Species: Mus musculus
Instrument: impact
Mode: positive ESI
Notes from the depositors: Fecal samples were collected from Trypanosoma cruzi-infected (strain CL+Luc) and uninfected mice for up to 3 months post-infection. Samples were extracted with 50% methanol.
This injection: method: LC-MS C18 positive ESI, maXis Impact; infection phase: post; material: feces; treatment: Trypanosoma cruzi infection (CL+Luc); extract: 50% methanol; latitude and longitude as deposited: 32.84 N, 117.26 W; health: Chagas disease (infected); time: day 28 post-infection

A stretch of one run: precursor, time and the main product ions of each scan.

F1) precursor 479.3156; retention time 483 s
- 79.059 58
- 81.075 67
- 95.088 71
- 107.091 41
- 123.121 80
- 133.091 40
- 147.121 76
- 159.119 52
- 165.096 280
- 173.138 49
- 177.094 45
- 191.110 47
- 203.181 40
- 321.279 55
- 393.242 42
- 441.338 56
- 477.299 295
- 479.317 999

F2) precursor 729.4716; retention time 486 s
- 87.049 20
- 99.084 18
- 103.042 12
- 115.079 22
- 117.094 88
- 131.074 18
- 157.107 22
- 157.125 24
- 175.136 45
- 186.128 33
- 233.176 32
- 291.219 11
- 306.282 11
- 313.198 17
- 331.214 14
- 333.155 19
- 389.254 23
- 391.194 17
- 447.295 18
- 449.236 18
- 507.281 13
- 565.323 14
- 623.362 16
- 681.406 21
- 700.464 13
- 727.433 14
- 727.485 20
- 729.472 999

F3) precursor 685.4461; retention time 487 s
- 99.084 20
- 103.044 23
- 117.095 81
- 131.073 11
- 147.071 10
- 157.107 21
- 157.126 20
- 175.136 65
- 186.130 27
- 233.178 15
- 303.149 17
- 313.207 12
- 331.215 16
- 361.189 15
- 371.242 13
- 389.252 14
- 419.232 19
- 429.290 9
- 447.299 12
- 477.266 14
- 505.336 11
- 535.312 24
- 593.357 19
- 651.396 22
- 656.447 15
- 656.943 9
- 683.433 14
- 685.445 999

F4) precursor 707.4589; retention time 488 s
- 87.049 16
- 99.084 19
- 103.041 22
- 117.096 57
- 131.075 11
- 157.107 25
- 157.127 15
- 175.137 39
- 184.076 19
- 186.127 13
- 233.175 31
- 234.179 9
- 313.202 13
- 331.217 11
- 389.251 17
- 405.211 15
- 406.214 10
- 447.292 22
- 463.256 17
- 505.337 19
- 521.296 22
- 579.328 19
- 637.380 22
- 678.435 10
- 678.952 15
- 695.417 28
- 705.441 18
- 707.458 999

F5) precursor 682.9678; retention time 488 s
- 87.048 237
- 99.085 326
- 103.045 303
- 108.089 147
- 115.078 175
- 117.094 999
- 137.111 208
- 157.126 190
- 175.138 613
- 186.128 309
- 205.110 209
- 233.177 431
- 313.201 184
- 361.183 150
- 389.256 294
- 419.225 264
- 447.300 271
- 477.264 340
- 505.336 171
- 535.311 248
- 593.345 237
- 649.420 146
- 651.388 342
- 656.442 252
- 656.947 129
- 679.456 340
- 680.450 150
- 681.447 203

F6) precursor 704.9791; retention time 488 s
- 99.084 293
- 103.043 422
- 108.091 202
- 117.095 865
- 157.107 274
- 157.126 299
- 175.136 999
- 184.075 370
- 186.127 333
- 233.176 517
- 242.285 215
- 313.199 251
- 331.212 234
- 347.171 337
- 389.254 395
- 405.213 218
- 447.297 254
- 463.245 320
- 521.291 481
- 563.377 234
- 579.329 231
- 637.374 200
- 678.455 270
- 678.959 201
- 695.415 536
- 701.469 851
- 701.969 378
- 702.476 210

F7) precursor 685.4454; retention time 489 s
- 87.048 9
- 99.085 8
- 103.043 20
- 117.095 50
- 131.074 13
- 147.066 9
- 157.107 20
- 175.134 31
- 176.140 9
- 186.128 21
- 205.108 11
- 233.176 13
- 255.159 8
- 313.200 15
- 331.212 16
- 361.184 15
- 389.258 20
- 390.254 10
- 419.225 21
- 447.291 17
- 477.268 24
- 505.331 15
- 535.311 20
- 593.353 22
- 651.393 28
- 656.440 20
- 656.943 14
- 685.445 999

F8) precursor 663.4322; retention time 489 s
- 99.085 9
- 103.045 19
- 115.081 14
- 117.095 60
- 157.108 13
- 157.129 14
- 161.086 11
- 175.138 24
- 186.129 10
- 215.152 7
- 233.181 18
- 313.202 13
- 331.210 15
- 375.197 25
- 376.199 9
- 389.254 13
- 433.239 27
- 447.296 20
- 491.288 26
- 505.335 9
- 549.324 25
- 607.370 24
- 608.372 8
- 634.435 17
- 634.930 11
- 660.447 17
- 661.460 50
- 663.433 999

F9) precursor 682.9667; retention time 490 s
- 87.051 316
- 99.086 197
- 103.043 205
- 115.080 160
- 117.095 999
- 147.069 192
- 157.109 229
- 157.127 223
- 175.136 647
- 186.129 330
- 215.150 177
- 233.178 521
- 361.184 282
- 389.251 472
- 419.225 396
- 447.298 239
- 477.267 298
- 505.329 171
- 535.312 294
- 593.350 318
- 594.357 151
- 651.391 364
- 652.403 179
- 656.445 354
- 656.949 229
- 679.460 584
- 679.945 157
- 680.458 300

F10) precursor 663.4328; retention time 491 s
- 81.036 8
- 99.085 12
- 103.044 20
- 117.094 37
- 157.110 28
- 161.086 9
- 175.136 26
- 186.128 15
- 215.152 7
- 233.178 10
- 255.160 12
- 313.200 8
- 317.161 9
- 331.213 11
- 371.240 8
- 375.201 19
- 389.253 22
- 433.243 29
- 447.296 17
- 448.295 8
- 491.286 25
- 549.325 19
- 607.365 20
- 608.364 11
- 634.427 10
- 634.930 9
- 661.464 28
- 663.431 999

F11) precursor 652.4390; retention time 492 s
- 103.043 959
- 115.080 446
- 117.095 707
- 131.075 402
- 157.126 506
- 175.136 600
- 219.128 362
- 233.177 308
- 255.161 409
- 331.221 305
- 337.278 489
- 375.198 623
- 389.254 342
- 433.245 804
- 447.288 278
- 491.281 540
- 505.307 312
- 549.320 791
- 550.324 345
- 563.380 473
- 596.737 355
- 607.361 999
- 619.406 533
- 648.908 577
- 649.423 952
- 649.928 761
- 650.417 516
- 650.757 328

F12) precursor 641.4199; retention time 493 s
- 87.049 20
- 99.084 16
- 117.058 15
- 117.096 48
- 131.075 17
- 157.124 12
- 175.137 47
- 233.179 22
- 291.217 13
- 313.193 12
- 332.096 12
- 371.239 17
- 389.220 34
- 389.255 21
- 447.253 32
- 447.284 22
- 563.347 17
- 581.388 15
- 581.718 29
- 605.411 20
- 612.422 40
- 612.911 25
- 613.429 15
- 621.384 21
- 622.391 12
- 639.373 16
- 639.438 24
- 641.418 999

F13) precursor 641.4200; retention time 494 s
- 87.050 9
- 99.084 14
- 108.090 8
- 117.058 21
- 117.095 32
- 131.074 10
- 157.104 9
- 157.127 13
- 175.135 26
- 233.177 19
- 273.134 8
- 313.199 12
- 331.189 11
- 389.217 24
- 389.250 20
- 447.258 29
- 505.302 13
- 505.329 13
- 563.338 23
- 564.339 10
- 605.411 11
- 612.419 27
- 612.918 30
- 613.422 15
- 621.385 15
- 622.387 9
- 639.409 8
- 641.419 999

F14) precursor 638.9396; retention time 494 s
- 87.048 192
- 108.090 211
- 115.079 277
- 117.057 315
- 117.094 999
- 157.107 363
- 157.126 256
- 175.134 719
- 233.178 558
- 255.162 279
- 313.168 261
- 313.201 319
- 331.176 291
- 331.203 380
- 389.217 509
- 389.260 309
- 390.262 211
- 447.259 485
- 447.291 296
- 505.296 462
- 563.342 428
- 605.404 307
- 612.414 499
- 612.913 560
- 613.420 235
- 621.389 309
- 635.421 599
- 635.735 254

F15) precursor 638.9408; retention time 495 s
- 87.049 204
- 117.059 541
- 117.095 999
- 118.098 141
- 157.108 322
- 175.101 228
- 175.137 580
- 186.127 160
- 233.176 380
- 313.201 270
- 331.181 169
- 331.213 204
- 371.248 180
- 389.222 484
- 389.253 360
- 447.260 400
- 448.264 140
- 505.303 491
- 563.345 360
- 605.413 145
- 612.417 965
- 612.917 530
- 613.415 201
- 621.385 375
- 635.432 575
- 635.735 157
- 635.945 168
- 636.407 153

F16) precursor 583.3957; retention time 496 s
- 89.065 46
- 117.095 102
- 313.201 62
- 331.216 51
- 339.188 31
- 397.373 39
- 447.296 66
- 448.294 36
- 505.341 75
- 581.355 30
- 583.394 999

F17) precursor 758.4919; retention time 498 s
- 87.048 24
- 99.085 14
- 103.044 33
- 115.081 27
- 117.094 96
- 137.112 22
- 157.109 36
- 158.079 19
- 175.137 51
- 186.127 25
- 215.150 16
- 233.179 28
- 273.190 11
- 313.201 28
- 331.210 19
- 333.154 18
- 389.253 35
- 391.190 11
- 447.295 31
- 448.300 15
- 449.233 14
- 505.337 28
- 563.377 18
- 623.365 17
- 681.408 23
- 739.443 28
- 741.458 11
- 758.492 999

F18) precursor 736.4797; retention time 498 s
- 99.087 16
- 103.043 16
- 115.080 18
- 117.096 70
- 157.110 19
- 175.138 53
- 186.126 22
- 233.178 37
- 291.220 12
- 313.202 16
- 331.216 11
- 347.171 17
- 371.244 12
- 389.254 36
- 405.212 24
- 447.297 28
- 463.249 15
- 505.334 11
- 521.295 18
- 563.377 12
- 579.330 12
- 637.379 28
- 638.388 15
- 679.466 11
- 695.415 27
- 700.461 14
- 707.477 10
- 736.479 999

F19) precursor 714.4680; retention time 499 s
- 81.036 9
- 87.048 9
- 99.083 11
- 103.045 16
- 117.095 32
- 147.071 10
- 157.106 16
- 157.127 18
- 175.137 47
- 186.127 18
- 215.149 18
- 233.177 18
- 306.280 10
- 313.201 18
- 361.179 11
- 389.255 18
- 419.227 17
- 447.292 22
- 477.271 16
- 505.335 11
- 535.309 21
- 593.347 23
- 594.356 8
- 651.392 14
- 685.461 17
- 709.430 18
- 710.438 10
- 714.466 999

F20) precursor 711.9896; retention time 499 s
- 87.047 201
- 101.101 164
- 108.091 197
- 115.079 295
- 117.095 999
- 147.070 206
- 157.110 356
- 175.137 733
- 186.128 225
- 233.180 416
- 255.166 184
- 291.225 153
- 313.201 211
- 331.212 175
- 361.188 190
- 389.253 518
- 419.229 235
- 447.292 274
- 477.273 426
- 535.309 411
- 593.352 372
- 651.398 512
- 685.460 218
- 685.951 160
- 708.454 230
- 708.969 162
- 709.438 277
- 710.445 261

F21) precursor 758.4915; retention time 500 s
- 87.048 23
- 89.065 22
- 99.085 46
- 103.042 19
- 108.090 25
- 115.079 42
- 117.094 101
- 133.092 26
- 157.106 25
- 157.128 32
- 175.137 52
- 186.128 49
- 215.149 21
- 233.178 54
- 255.160 20
- 331.209 18
- 389.256 43
- 391.196 24
- 409.270 20
- 429.288 20
- 447.296 39
- 507.279 31
- 563.384 31
- 565.323 30
- 681.407 30
- 737.487 18
- 739.435 44
- 758.494 999

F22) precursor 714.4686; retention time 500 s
- 99.085 16
- 103.042 23
- 117.095 45
- 157.107 16
- 157.125 13
- 175.137 38
- 186.128 20
- 205.110 11
- 233.181 18
- 303.144 9
- 313.199 9
- 331.211 20
- 361.189 17
- 389.253 26
- 419.228 22
- 447.296 22
- 448.297 11
- 477.272 23
- 505.334 17
- 535.308 30
- 593.356 20
- 651.391 20
- 652.395 9
- 685.461 14
- 685.972 10
- 709.437 25
- 710.442 13
- 714.468 999

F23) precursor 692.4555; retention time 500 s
- 87.048 10
- 103.043 26
- 115.079 13
- 117.095 61
- 157.106 20
- 157.126 12
- 175.138 35
- 179.102 12
- 186.127 18
- 233.179 25
- 313.206 12
- 371.243 11
- 375.205 14
- 389.250 20
- 390.257 12
- 433.244 17
- 447.298 13
- 491.287 17
- 505.334 11
- 549.325 21
- 607.364 23
- 663.449 15
- 663.950 12
- 665.410 23
- 666.406 14
- 689.440 16
- 690.449 11
- 692.454 999

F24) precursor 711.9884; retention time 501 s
- 87.049 267
- 99.085 270
- 103.044 486
- 117.095 999
- 147.070 311
- 157.107 350
- 157.125 411
- 175.137 844
- 186.128 343
- 205.110 259
- 233.181 569
- 313.202 422
- 331.208 263
- 361.186 414
- 389.256 426
- 419.229 545
- 447.297 369
- 477.273 526
- 505.337 285
- 535.314 448
- 593.350 454
- 651.395 449
- 685.968 268
- 708.459 341
- 708.976 298
- 709.133 291
- 709.442 533
- 710.443 307

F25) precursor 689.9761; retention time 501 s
- 87.048 240
- 99.083 202
- 103.043 572
- 108.090 327
- 115.079 267
- 117.095 999
- 157.108 331
- 157.126 314
- 161.084 252
- 175.137 899
- 186.127 295
- 233.178 384
- 255.157 253
- 313.203 393
- 375.203 211
- 389.251 378
- 433.242 426
- 447.293 319
- 491.289 505
- 505.334 232
- 549.328 355
- 563.371 198
- 607.368 383
- 663.454 351
- 663.953 313
- 665.412 268
- 666.414 221
- 686.449 312

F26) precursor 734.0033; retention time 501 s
- 87.049 127
- 99.085 133
- 103.042 126
- 115.080 200
- 117.096 285
- 118.100 75
- 133.088 76
- 157.126 195
- 163.099 80
- 175.137 383
- 186.129 159
- 233.178 214
- 306.281 222
- 347.172 71
- 389.253 177
- 405.209 88
- 447.294 139
- 521.295 129
- 579.337 127
- 621.420 71
- 637.378 96
- 679.456 86
- 695.418 158
- 703.453 76
- 729.993 240
- 730.492 999
- 730.993 662
- 731.499 205

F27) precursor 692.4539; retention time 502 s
- 81.037 13
- 99.085 11
- 103.043 19
- 117.095 42
- 157.107 23
- 157.127 19
- 161.084 10
- 175.136 38
- 179.102 9
- 186.128 18
- 233.178 19
- 331.210 12
- 375.204 16
- 389.252 18
- 433.243 23
- 447.297 26
- 491.287 21
- 492.289 9
- 505.338 9
- 549.324 18
- 563.370 9
- 607.368 20
- 621.419 10
- 663.450 13
- 665.406 16
- 666.417 8
- 689.440 10
- 692.453 999

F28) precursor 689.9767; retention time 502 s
- 81.036 193
- 99.085 523
- 103.043 340
- 108.090 273
- 115.079 236
- 117.095 999
- 157.107 374
- 157.126 406
- 161.086 418
- 175.137 887
- 186.129 493
- 233.177 559
- 313.200 390
- 371.240 236
- 375.202 462
- 389.257 701
- 433.241 430
- 447.292 542
- 491.286 300
- 505.333 179
- 549.335 290
- 607.369 538
- 630.083 219
- 663.454 371
- 663.949 259
- 665.414 371
- 666.411 193
- 686.459 296

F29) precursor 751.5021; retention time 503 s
- 81.036 14
- 87.048 13
- 89.063 16
- 99.084 33
- 115.080 13
- 117.096 63
- 131.075 18
- 133.091 26
- 157.127 17
- 175.137 61
- 233.178 40
- 313.199 30
- 371.241 13
- 377.217 21
- 389.258 39
- 435.263 19
- 447.293 39
- 505.336 24
- 551.341 22
- 563.373 23
- 609.380 22
- 667.429 29
- 725.463 56
- 726.473 13
- 747.971 18
- 748.475 31
- 749.528 16
- 751.503 999

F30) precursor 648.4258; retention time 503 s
- 117.094 61
- 131.074 78
- 157.126 33
- 175.139 67
- 219.162 32
- 313.198 33
- 331.213 34
- 389.258 41
- 403.233 30
- 447.296 47
- 461.277 29
- 563.376 32
- 586.390 51
- 586.724 73
- 590.725 55
- 591.054 35
- 591.398 45
- 612.416 332
- 612.920 229
- 613.422 107
- 645.073 45
- 645.418 143
- 645.463 127
- 645.753 199
- 646.081 147
- 646.420 68
- 646.475 67
- 648.426 999

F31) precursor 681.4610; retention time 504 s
- 87.049 151
- 99.085 180
- 103.045 294
- 104.047 134
- 115.078 183
- 117.097 479
- 133.091 183
- 159.141 136
- 161.084 135
- 175.136 479
- 219.127 166
- 233.178 140
- 313.199 142
- 353.228 134
- 361.223 124
- 375.202 176
- 433.245 255
- 491.284 371
- 549.328 273
- 607.370 198
- 620.402 151
- 620.752 124
- 665.406 245
- 677.931 153
- 678.450 639
- 678.951 525
- 679.441 999
- 679.778 932

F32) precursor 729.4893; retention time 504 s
- 87.049 20
- 99.084 20
- 103.043 21
- 115.080 21
- 117.095 89
- 131.072 22
- 157.105 34
- 157.124 27
- 175.137 77
- 177.118 27
- 186.128 24
- 215.149 22
- 233.178 51
- 306.282 67
- 313.200 19
- 389.249 28
- 391.232 24
- 447.299 26
- 448.300 20
- 449.282 21
- 507.315 35
- 521.301 22
- 565.354 34
- 623.406 21
- 681.440 25
- 725.963 26
- 726.454 32
- 729.490 999

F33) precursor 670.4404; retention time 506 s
- 87.047 12
- 99.086 13
- 115.079 8
- 117.058 15
- 117.095 59
- 157.109 12
- 157.127 19
- 175.103 14
- 175.137 42
- 186.127 10
- 233.177 20
- 255.159 9
- 313.199 14
- 331.179 10
- 331.215 15
- 371.244 9
- 389.216 14
- 389.255 42
- 447.262 24
- 505.302 31
- 563.344 34
- 621.386 17
- 641.437 28
- 641.943 22
- 642.439 12
- 668.073 9
- 668.409 9
- 670.440 999

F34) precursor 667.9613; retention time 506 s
- 87.049 166
- 99.085 248
- 115.080 187
- 117.061 139
- 117.095 712
- 157.106 140
- 157.127 215
- 175.138 495
- 186.112 143
- 186.125 168
- 233.177 233
- 331.212 190
- 389.219 332
- 389.250 256
- 390.226 140
- 447.259 237
- 447.289 224
- 505.299 228
- 563.348 275
- 621.387 284
- 641.439 418
- 641.944 357
- 664.453 278
- 664.769 881
- 665.101 999
- 665.436 571
- 665.773 430
- 666.099 137

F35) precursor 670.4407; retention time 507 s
- 81.036 11
- 99.084 10
- 115.080 14
- 117.058 26
- 117.096 40
- 157.108 18
- 157.127 19
- 175.137 33
- 233.176 16
- 313.200 16
- 331.212 14
- 371.206 10
- 371.247 10
- 389.221 27
- 389.253 30
- 390.221 12
- 447.259 31
- 447.293 18
- 448.261 10
- 505.299 20
- 506.305 16
- 563.344 23
- 603.408 11
- 621.383 23
- 641.436 40
- 641.937 23
- 642.444 10
- 670.439 999

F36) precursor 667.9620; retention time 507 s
- 99.084 187
- 117.058 297
- 117.095 531
- 157.108 153
- 157.125 166
- 175.102 120
- 175.136 406
- 233.180 169
- 313.203 174
- 331.172 111
- 331.212 120
- 389.218 342
- 389.255 220
- 447.261 250
- 447.293 213
- 505.298 176
- 563.342 286
- 564.344 104
- 605.733 104
- 621.383 241
- 622.385 84
- 641.441 331
- 641.939 252
- 664.446 231
- 664.765 773
- 665.100 999
- 665.432 489
- 665.768 300

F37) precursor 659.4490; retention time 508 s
- 87.047 289
- 89.066 335
- 99.085 342
- 108.090 180
- 115.079 333
- 117.059 436
- 117.095 999
- 133.088 285
- 157.128 186
- 175.137 703
- 233.179 302
- 255.164 190
- 313.204 175
- 389.217 264
- 389.249 215
- 390.224 270
- 447.258 398
- 448.265 289
- 449.263 184
- 461.295 176
- 505.293 354
- 505.331 402
- 506.306 192
- 563.341 601
- 621.388 588
- 656.435 493
- 656.921 181
- 657.444 262

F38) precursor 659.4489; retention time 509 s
- 87.050 418
- 89.064 280
- 99.084 294
- 115.080 553
- 117.061 369
- 117.094 798
- 133.089 373
- 157.127 616
- 159.141 266
- 175.100 299
- 175.137 999
- 177.115 345
- 233.177 488
- 313.199 488
- 331.177 269
- 375.244 301
- 389.220 567
- 389.255 367
- 447.260 871
- 447.296 467
- 491.309 324
- 505.300 675
- 621.374 373
- 621.416 371
- 656.435 677
- 656.942 367
- 657.450 371
- 659.452 446

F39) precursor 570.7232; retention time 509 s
- 108.089 206
- 115.079 275
- 117.096 429
- 131.076 206
- 144.081 268
- 175.137 422
- 233.179 279
- 300.295 208
- 313.202 409
- 331.213 302
- 349.191 250
- 371.243 215
- 389.256 650
- 393.214 554
- 411.249 255
- 440.273 353
- 447.293 999
- 451.250 239
- 469.293 201
- 487.328 288
- 498.313 208
- 498.803 226
- 505.335 326
- 506.337 279
- 509.292 275
- 563.376 288
- 567.339 708
- 568.361 306

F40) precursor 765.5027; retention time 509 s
- 81.037 13
- 87.048 13
- 99.085 33
- 103.044 19
- 115.079 27
- 117.096 72
- 157.106 29
- 157.126 35
- 175.137 77
- 186.128 40
- 233.178 34
- 313.204 14
- 331.211 13
- 347.172 14
- 389.255 37
- 405.213 19
- 447.296 37
- 463.256 20
- 505.335 28
- 521.299 14
- 563.375 21
- 579.336 23
- 637.375 18
- 695.415 31
- 696.437 15
- 753.469 25
- 754.459 14
- 765.502 999

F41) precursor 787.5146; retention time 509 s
- 87.049 25
- 99.085 33
- 103.041 15
- 115.080 33
- 117.095 104
- 157.109 33
- 157.128 35
- 158.079 24
- 175.138 74
- 186.129 38
- 215.148 17
- 233.178 52
- 313.202 23
- 331.210 16
- 389.253 35
- 391.192 19
- 447.293 37
- 448.301 17
- 449.236 14
- 487.327 15
- 505.336 44
- 507.279 25
- 565.321 21
- 623.370 26
- 681.413 24
- 739.453 42
- 740.452 20
- 787.516 999

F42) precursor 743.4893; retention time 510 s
- 87.049 15
- 99.084 26
- 103.043 28
- 115.080 16
- 117.095 57
- 147.069 12
- 157.108 23
- 157.127 29
- 175.136 51
- 186.128 37
- 233.176 31
- 255.158 15
- 313.202 19
- 331.210 12
- 361.185 18
- 389.249 35
- 419.228 23
- 447.295 34
- 477.265 21
- 505.335 26
- 535.309 23
- 563.378 17
- 593.353 24
- 594.354 16
- 651.395 23
- 709.437 31
- 710.440 15
- 743.489 999

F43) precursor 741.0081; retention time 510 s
- 87.049 130
- 103.044 219
- 115.079 216
- 117.095 999
- 147.069 133
- 157.109 215
- 157.124 263
- 175.137 566
- 186.127 277
- 215.152 170
- 233.178 396
- 313.202 179
- 331.212 182
- 361.188 181
- 389.252 205
- 419.226 253
- 447.294 306
- 477.271 182
- 505.335 211
- 535.314 208
- 563.381 145
- 593.350 194
- 621.418 125
- 651.395 206
- 679.457 144
- 709.435 228
- 737.498 262
- 737.996 166

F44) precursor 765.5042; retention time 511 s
- 99.084 19
- 103.044 29
- 108.090 16
- 115.079 19
- 117.095 59
- 157.109 22
- 157.127 31
- 175.136 60
- 186.126 29
- 233.178 36
- 255.159 13
- 331.212 13
- 347.172 20
- 389.254 26
- 405.214 17
- 429.282 13
- 447.291 29
- 463.255 21
- 505.333 29
- 521.290 12
- 579.341 27
- 621.415 13
- 637.379 22
- 679.459 15
- 695.420 28
- 737.502 13
- 753.459 39
- 765.500 999

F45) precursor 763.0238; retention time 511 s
- 87.050 246
- 99.084 240
- 108.091 235
- 115.079 175
- 117.095 916
- 157.109 424
- 157.125 316
- 175.137 740
- 186.127 310
- 233.178 665
- 331.210 240
- 389.254 359
- 405.212 292
- 447.294 386
- 463.252 230
- 505.338 302
- 521.293 170
- 563.379 153
- 579.341 381
- 637.377 159
- 695.424 308
- 696.422 158
- 736.497 155
- 753.461 248
- 759.013 155
- 759.515 999
- 760.016 216
- 760.522 158

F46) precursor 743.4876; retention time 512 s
- 81.036 15
- 87.049 24
- 99.085 22
- 103.043 25
- 108.090 15
- 115.079 19
- 117.095 60
- 147.069 17
- 157.106 19
- 157.127 28
- 175.136 47
- 186.129 25
- 233.179 28
- 313.199 14
- 331.208 22
- 361.187 20
- 389.253 36
- 419.228 29
- 447.294 31
- 477.270 20
- 505.336 28
- 535.309 20
- 563.377 13
- 593.349 33
- 651.393 27
- 709.433 29
- 714.988 13
- 743.487 999

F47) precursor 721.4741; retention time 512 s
- 81.036 9
- 99.084 15
- 103.043 20
- 117.095 67
- 157.109 23
- 157.125 18
- 175.137 47
- 186.127 23
- 215.151 12
- 233.176 16
- 313.201 15
- 331.213 13
- 371.240 13
- 375.200 21
- 389.251 24
- 433.242 23
- 447.293 35
- 491.283 21
- 505.336 16
- 506.340 9
- 549.330 27
- 550.326 12
- 563.386 10
- 607.361 26
- 665.414 27
- 692.474 14
- 718.453 14
- 721.474 999

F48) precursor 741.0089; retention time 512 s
- 99.084 198
- 103.043 222
- 115.080 336
- 117.094 581
- 147.069 195
- 157.110 239
- 157.123 292
- 175.136 999
- 186.129 283
- 233.178 433
- 313.196 218
- 331.213 183
- 361.188 233
- 389.252 426
- 419.233 226
- 447.297 279
- 477.267 164
- 505.335 263
- 535.310 282
- 563.379 193
- 593.354 349
- 651.392 271
- 679.460 164
- 709.435 390
- 714.477 217
- 737.493 522
- 738.004 162
- 738.499 159

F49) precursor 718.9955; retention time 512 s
- 87.048 197
- 99.084 203
- 103.043 319
- 108.090 181
- 115.080 208
- 117.095 999
- 157.125 188
- 161.083 168
- 175.137 725
- 179.102 245
- 186.128 249
- 233.177 512
- 291.218 170
- 313.201 236
- 331.212 242
- 375.204 255
- 389.250 342
- 433.245 279
- 447.294 546
- 491.281 323
- 505.336 237
- 549.325 315
- 607.367 439
- 608.377 175
- 665.408 350
- 692.464 183
- 692.974 192
- 715.473 303

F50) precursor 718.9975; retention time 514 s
- 87.049 208
- 99.084 251
- 103.043 468
- 108.089 167
- 115.080 201
- 117.095 999
- 157.109 438
- 161.084 138
- 175.137 681
- 186.128 367
- 215.150 147
- 233.178 373
- 313.207 191
- 331.213 274
- 375.201 276
- 389.252 431
- 433.240 418
- 447.294 404
- 491.283 338
- 505.336 254
- 549.327 277
- 550.324 143
- 563.375 165
- 607.368 267
- 665.410 446
- 666.423 149
- 715.490 275
- 715.988 172

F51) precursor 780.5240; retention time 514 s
- 87.049 23
- 117.095 98
- 133.091 21
- 151.089 35
- 157.107 49
- 157.127 45
- 159.142 21
- 175.136 83
- 186.129 50
- 215.149 23
- 233.178 50
- 291.217 27
- 313.204 29
- 377.216 27
- 389.254 41
- 435.260 27
- 447.292 45
- 493.301 33
- 505.335 34
- 551.338 44
- 563.378 27
- 609.387 21
- 667.422 37
- 725.466 46
- 776.988 27
- 777.506 25
- 778.871 105
- 780.525 999
